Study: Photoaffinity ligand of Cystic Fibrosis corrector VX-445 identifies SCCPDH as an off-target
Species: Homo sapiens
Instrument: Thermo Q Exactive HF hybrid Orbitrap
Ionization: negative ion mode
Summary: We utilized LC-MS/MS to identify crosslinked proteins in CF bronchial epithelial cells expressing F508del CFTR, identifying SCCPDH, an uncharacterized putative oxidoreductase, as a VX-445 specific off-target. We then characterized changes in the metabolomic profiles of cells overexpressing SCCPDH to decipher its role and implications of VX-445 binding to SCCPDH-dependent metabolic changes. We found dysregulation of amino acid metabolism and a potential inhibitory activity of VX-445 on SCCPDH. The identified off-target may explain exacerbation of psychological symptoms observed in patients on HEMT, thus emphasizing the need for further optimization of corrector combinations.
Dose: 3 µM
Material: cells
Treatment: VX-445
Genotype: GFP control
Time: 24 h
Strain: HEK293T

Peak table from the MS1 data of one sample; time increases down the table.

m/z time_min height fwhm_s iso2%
212.998 1.42 2.3e4 2 -
152.996 1.43 4.6e4 28 -
487.020 1.43 3.5e4 53 -
742.555 1.43 3.1e4 3 -
160.062 1.43 2.5e4 3 -
259.155 1.43 2.1e4 5 -
178.880 1.43 1.1e5 3 -
180.878 1.43 4.6e4 2 -
531.010 1.43 2.5e4 19 -
109.040 1.43 2.5e4 6 -
203.092 1.43 2.5e4 6 -
287.114 1.43 3.6e4 6 -
314.197 1.43 3.4e4 4 -
249.153 1.43 2.6e4 3 -
217.108 1.43 2.2e4 8 -
200.129 1.44 1.6e5 3 -
259.119 1.44 9.0e4 11 -
741.552 1.44 8.9e4 3 -
297.171 1.44 8.6e4 3 -
229.108 1.44 3.6e4 9 -
213.963 1.44 3.2e4 3 -
223.020 1.44 2.9e4 14 -
255.026 1.44 2.4e4 18 -
248.999 1.44 2.2e4 8 -
261.134 1.44 6.3e4 4 -
269.131 1.44 2.7e4 2 -
666.511 1.44 2.6e4 4 -
747.520 1.45 3.8e4 4 -
341.160 1.45 3.2e4 5 -
421.012 1.45 2.6e4 23 -
215.092 1.45 8.1e4 7 -
157.872 1.45 4.0e4 3 -
173.081 1.46 1.9e5 6 -
802.562 1.46 5.6e4 4 -
255.088 1.46 4.8e4 6 -
798.610 1.46 3.0e4 5 -
568.326 1.46 2.5e4 3 -
155.873 1.46 1.2e5 4 -
371.059 1.46 4.5e4 4 -
364.995 1.46 3.8e4 3 -
301.121 1.46 3.7e4 3 -
545.025 1.46 3.0e4 7 -
577.032 1.46 2.8e4 7 -
694.431 1.46 2.5e4 3 -
530.289 1.46 2.4e4 4 -
509.044 1.46 2.3e4 4 -
746.515 1.46 2.3e4 4 -
479.016 1.46 2.2e4 20 -
251.002 1.46 2.1e4 3 -
506.289 1.46 1.6e5 3 -
776.546 1.46 1.1e5 4 -
594.342 1.46 6.8e4 3 -
552.274 1.46 5.9e4 3 -
463.022 1.46 5.6e4 4 -
136.862 1.46 4.9e4 2 -
513.019 1.46 3.8e4 18 -
541.014 1.46 2.4e4 7 -
407.257 1.46 2.2e4 4 -
540.331 1.47 1.1e5 3 -
391.289 1.47 8.5e4 3 -
566.347 1.47 7.8e4 3 -
199.170 1.47 7.2e4 3 -
226.978 1.47 6.4e4 2 -
285.126 1.47 4.3e4 3 -
459.011 1.47 3.8e4 4 -
210.884 1.47 3.7e4 2 -
554.290 1.47 3.6e4 3 -
566.311 1.47 3.4e4 2 -
477.038 1.47 3.4e4 5 -
411.010 1.47 2.8e4 20 -
509.008 1.47 2.8e4 4 -
287.084 1.47 2.8e4 3 -
747.568 1.47 2.8e4 4 -
527.035 1.47 2.8e4 7 -
568.363 1.47 2.7e4 3 -
434.991 1.47 2.7e4 5 -
491.017 1.47 2.6e4 5 -
159.007 1.47 2.6e4 6 -
412.989 1.47 2.6e4 4 -
714.510 1.47 2.4e4 5 -
443.016 1.47 2.3e4 20 -
258.171 1.47 2.2e4 4 -
191.013 1.47 2.2e4 13 -
401.107 1.47 2.1e4 3 -
213.076 1.47 2.1e4 12 -
485.338 1.47 1.9e5 3 -
159.066 1.47 1.7e5 6 -
509.288 1.47 8.0e4 3 -
528.273 1.47 6.8e4 3 -
445.031 1.47 5.0e4 4 -
478.258 1.47 4.7e4 3 -
478.294 1.47 4.6e4 3 -
409.236 1.47 4.6e4 3 -
409.272 1.47 3.9e4 3 -
538.315 1.47 3.7e4 3 -
127.076 1.47 3.3e4 4 -
499.004 1.47 3.1e4 5 -
477.001 1.47 3.0e4 3 -
466.997 1.47 2.8e4 6 -
447.011 1.47 2.6e4 4 -
382.999 1.47 2.6e4 5 -
173.046 1.47 2.5e4 3 -
465.001 1.47 2.3e4 7 -
396.994 1.47 2.3e4 4 -
526.352 1.47 2.2e4 3 -
247.119 1.47 2.2e4 4 -
523.023 1.47 2.2e4 17 -
132.867 1.48 2.1e5 9 -
207.012 1.48 1.2e5 3 -
137.024 1.48 1.1e5 11 -
224.803 1.48 8.2e4 3 -
572.385 1.48 7.1e4 3 -
483.152 1.48 5.8e4 3 -
241.072 1.48 5.6e4 3 -
171.066 1.48 5.1e4 9 -
93.034 1.48 4.8e4 11 -
413.025 1.48 4.7e4 4 -
427.005 1.48 3.9e4 4 -
394.999 1.48 3.8e4 4 -
226.801 1.48 3.4e4 3 -
444.996 1.48 3.0e4 3 -
511.183 1.48 2.8e4 3 -
750.531 1.48 2.8e4 4 -
441.020 1.48 2.5e4 5 -
379.003 1.48 2.5e4 5 -
249.078 1.48 2.5e4 3 -
221.800 1.48 2.2e4 2 -
134.864 1.48 1.1e5 9 -
431.016 1.48 7.4e4 4 -
134.865 1.48 7.2e4 9 -
115.076 1.48 6.7e4 4 -
449.007 1.48 5.5e4 4 -
136.862 1.48 5.4e4 6 -
481.013 1.48 4.5e4 6 -
395.257 1.48 3.7e4 3 -
386.212 1.48 2.5e4 3 -
299.919 1.48 2.2e4 4 -
417.000 1.49 6.3e4 4 -
171.011 1.49 5.4e4 3 -
384.994 1.49 4.9e4 4 -
349.013 1.49 4.8e4 18 -
495.029 1.49 4.0e4 6 -
329.190 1.49 3.2e4 4 -
409.014 1.49 3.0e4 4 -
362.993 1.49 2.6e4 4 -
599.321 1.49 6.9e4 4 -
367.003 1.49 6.7e4 6 -
381.019 1.49 5.9e4 6 -
307.112 1.49 3.4e4 4 -
415.004 1.49 2.5e4 9 -
473.026 1.49 2.3e4 11 -
399.010 1.50 8.0e4 5 -
524.300 1.50 5.0e4 4 -
199.007 1.50 3.4e4 4 -
123.901 1.50 3.0e4 4 -
395.035 1.50 2.8e4 7 -
220.987 1.50 2.5e4 4 -
363.029 1.50 2.4e4 15 -
427.041 1.50 2.2e4 6 -
334.997 1.50 4.8e4 5 -
127.000 1.50 2.9e4 6 -
597.305 1.50 2.2e4 4 -
126.904 1.51 4.5e4 8 -
115.039 1.52 4.8e4 8 -
173.926 1.53 2.9e4 14 -
201.076 1.54 6.6e4 12 -
102.948 1.55 2.4e4 19 -
160.841 1.56 7.2e4 6 -
121.029 1.56 4.1e4 13 -
145.086 1.56 3.7e4 14 -
240.911 1.56 2.6e4 7 -
164.835 1.56 2.4e4 5 -
162.838 1.56 7.0e4 6 -
165.019 1.57 1.0e5 12 -
99.926 1.57 2.6e4 18 -
143.071 1.58 7.7e4 8 -
106.041 1.58 6.3e4 1 -
136.862 1.59 3.0e4 3 -
145.050 1.60 1.6e5 6 -
127.039 1.60 2.2e4 7 -
157.050 1.60 3.2e4 11 -
115.920 1.62 3.4e4 16 -
100.933 1.64 9.3e4 25 -
144.923 1.64 3.1e4 22 -
435.007 1.65 2.5e4 33 -
131.071 1.65 1.2e5 9 -
212.998 1.65 2.2e4 12 -
117.055 1.66 1.6e5 4 -
106.040 1.66 1.5e5 1 -
109.040 1.66 2.1e4 24 -
241.989 1.66 3.4e4 4 -
101.024 1.67 1.6e5 4 -
160.069 1.67 3.4e4 4 -
440.998 1.68 2.6e4 24 -
230.988 1.68 2.2e4 2 -
106.040 1.69 1.0e5 1 -
284.996 1.69 2.4e4 12 -
358.995 1.69 3.6e4 28 -
245.103 1.70 1.6e5 6 -
804.578 1.70 1.5e5 10 13
742.541 1.70 6.8e4 7 -
164.035 1.70 5.2e4 6 -
192.989 1.70 4.2e4 47 -
831.597 1.70 3.6e4 11 -
255.026 1.70 2.4e4 17 -
762.567 1.70 2.2e4 7 -
797.606 1.71 6.4e4 9 -
716.525 1.71 6.2e4 6 -
700.530 1.71 3.2e4 8 -
415.021 1.71 3.4e4 24 -
386.990 1.71 2.7e4 37 -
264.991 1.71 2.2e4 19 -
385.010 1.71 3.1e4 12 -
185.962 1.71 2.4e4 3 -
172.097 1.72 3.3e4 5 -
830.594 1.72 6.8e4 11 -
215.092 1.72 3.5e4 6 -
273.017 1.73 5.0e4 28 -
243.078 1.73 3.5e4 9 -
71.014 1.73 3.3e4 4 -
717.529 1.73 3.1e4 6 -
207.005 1.73 2.4e4 14 -
73.029 1.73 5.8e4 4 -
451.039 1.73 2.6e4 30 -
423.007 1.74 4.2e4 27 -
186.998 1.74 3.3e4 29 -
744.557 1.74 3.2e4 7 -
219.087 1.74 2.6e4 4 -
132.038 1.74 2.2e4 4 -
87.045 1.74 4.6e4 5 -
790.599 1.74 3.0e4 11 -
199.170 1.74 2.7e4 3 -
417.017 1.74 2.5e4 20 -
203.092 1.74 2.2e4 6 -
199.007 1.74 3.5e4 5 -
369.035 1.74 2.6e4 18 -
187.061 1.75 1.1e5 6 -
245.085 1.75 5.8e4 2 -
273.098 1.75 3.2e4 6 -
125.060 1.75 2.9e4 3 -
223.020 1.75 2.6e4 20 -
243.087 1.75 2.5e4 4 -
251.131 1.75 2.4e4 3 -
323.107 1.75 2.4e4 3 -
212.997 1.75 2.1e4 4 -
83.025 1.76 1.6e5 3 -
387.026 1.76 4.3e4 51 -
162.998 1.76 4.0e4 25 -
391.290 1.76 2.8e4 4 -
95.025 1.76 2.4e4 10 -
267.006 1.76 2.4e4 11 -
365.024 1.76 2.3e4 16 -
551.033 1.76 2.2e4 17 -
144.102 1.76 2.2e4 3 -
129.019 1.76 7.7e4 7 -
146.057 1.76 7.2e4 5 -
145.051 1.76 5.1e4 4 -
368.999 1.76 4.1e4 40 -
136.862 1.76 3.4e4 3 -
503.195 1.77 7.7e4 4 -
231.087 1.77 3.4e4 5 -
559.041 1.77 2.3e4 13 -
230.988 1.77 2.2e4 8 -
115.003 1.77 9.3e4 7 -
782.640 1.77 3.4e4 5 -
386.212 1.77 2.8e4 6 -
104.995 1.77 2.2e4 17 -
490.188 1.78 1.7e5 3 -
281.070 1.78 1.0e5 5 -
246.091 1.78 7.2e4 4 -
747.568 1.78 6.4e4 5 -
553.213 1.78 5.4e4 3 -
285.000 1.78 4.9e4 7 -
229.072 1.78 3.7e4 5 -
232.932 1.78 3.6e4 9 -
154.992 1.78 3.4e4 31 -
99.045 1.78 3.3e4 4 -
528.273 1.78 2.7e4 3 -
136.964 1.78 2.5e4 9 -
343.070 1.78 2.4e4 6 -
285.126 1.78 2.4e4 2 -
552.273 1.78 2.2e4 3 -
171.011 1.78 9.4e4 4 -
283.067 1.78 3.8e4 5 -
180.033 1.78 3.2e4 4 -
759.278 1.78 2.5e4 3 -
526.165 1.78 2.4e4 3 -
197.093 1.78 2.2e4 4 -
345.018 1.78 7.3e4 5 -
202.087 1.78 6.0e4 4 -
246.093 1.78 5.8e4 2 -
432.027 1.78 4.3e4 5 -
267.010 1.78 4.3e4 9 -
211.105 1.78 3.7e4 4 -
579.028 1.78 2.4e4 12 -
220.988 1.78 2.3e4 5 -
117.928 1.78 2.3e4 9 -
265.011 1.78 2.1e4 24 -
106.040 1.79 1.3e5 3 -
82.954 1.79 7.0e4 5 -
506.289 1.79 5.4e4 4 -
317.007 1.79 5.0e4 8 -
267.075 1.79 4.1e4 6 -
308.089 1.79 3.5e4 4 -
302.991 1.79 2.9e4 8 -
235.003 1.79 2.9e4 16 -
248.095 1.79 2.7e4 5 -
525.019 1.79 2.4e4 14 -
221.004 1.79 2.2e4 46 -
387.009 1.79 2.1e4 15 -
513.176 1.79 8.5e4 5 -
313.081 1.79 6.9e4 8 -
299.016 1.79 3.5e4 8 -
363.029 1.79 2.8e4 7 -
249.019 1.79 2.4e4 9 -
127.039 1.79 2.4e4 5 -
411.009 1.79 2.3e4 10 -
271.001 1.79 2.2e4 23 -
483.045 1.79 2.1e4 17 -
187.941 1.80 8.4e4 10 -
136.862 1.80 4.4e4 2 -
493.201 1.80 4.3e4 3 -
246.083 1.80 3.8e4 4 -
494.194 1.80 3.6e4 4 -
791.216 1.80 2.4e4 4 -
363.009 1.80 2.4e4 27 -
565.049 1.80 2.1e4 7 -
84.951 1.80 3.2e4 5 -
595.023 1.80 2.2e4 14 -
413.005 1.81 2.5e4 22 -
391.024 1.81 2.3e4 7 -
533.042 1.81 2.2e4 25 -
471.009 1.81 2.2e4 21 -
601.031 1.81 2.4e4 29 -
438.167 1.81 5.1e4 3 -
331.023 1.81 3.1e4 12 -
569.024 1.81 2.3e4 17 -
203.111 1.82 3.9e4 4 -
375.156 1.82 2.3e4 3 -
106.040 1.84 9.6e4 1 -
418.996 1.84 2.8e4 23 -
353.049 1.85 1.6e5 13 -
117.055 1.85 1.6e5 7 -
106.040 1.85 1.1e5 1 -
342.088 1.86 2.9e4 9 -
189.076 1.86 2.2e4 7 -
162.838 1.87 5.2e4 4 -
160.841 1.87 4.8e4 3 -
144.066 1.87 4.1e4 3 -
249.134 1.88 2.8e4 4 -
187.860 1.89 1.2e5 2 -
189.858 1.89 6.7e4 2 -
195.810 1.89 5.9e4 3 -
141.867 1.89 4.3e4 2 -
143.864 1.89 3.0e4 2 -
197.807 1.89 8.0e4 3 -
199.805 1.89 4.1e4 3 -
173.045 1.89 3.8e4 5 -
106.040 1.91 2.1e5 2 -
224.827 1.91 2.3e4 13 -
201.996 1.91 7.5e4 6 -
235.918 1.91 2.3e4 7 -
222.829 1.91 2.2e4 3 -
158.081 1.92 1.0e5 5 -
103.920 1.92 1.2e5 2 -
257.028 1.92 5.5e4 4 -
296.930 1.92 2.5e4 6 -
235.934 1.92 2.3e4 6 -
110.975 1.93 1.3e5 11 -
134.864 1.93 1.1e5 25 -
300.926 1.93 3.7e4 6 -
128.996 1.93 2.7e4 6 -
563.016 1.93 2.7e4 5 -
116.707 1.93 2.1e4 4 -
236.093 1.94 7.8e4 7 -
216.944 1.94 7.3e4 6 -
252.994 1.94 3.1e4 18 -
180.014 1.94 2.7e4 3 -
194.988 1.94 4.4e4 25 -
243.892 1.94 2.7e4 2 -
137.035 1.95 1.6e5 2 -
233.934 1.95 9.2e4 6 -
171.066 1.95 9.2e4 4 -
299.088 1.95 2.9e4 5 -
235.000 1.95 2.9e4 3 -
295.922 1.95 2.9e4 6 -
439.003 1.95 2.2e4 35 -
573.020 1.95 2.1e4 6 -
298.930 1.95 7.0e4 7 -
185.006 1.95 3.0e4 7 -
220.987 1.95 2.2e4 9 -
241.905 1.95 2.1e4 3 -
451.002 1.95 3.4e4 50 -
565.012 1.95 2.5e4 5 -
523.002 1.95 2.2e4 21 -
132.867 1.96 1.6e5 15 -
178.050 1.96 5.1e4 5 -
106.040 1.96 6.0e4 2 -
127.076 1.96 3.3e4 5 -
182.987 1.97 2.1e4 40 -
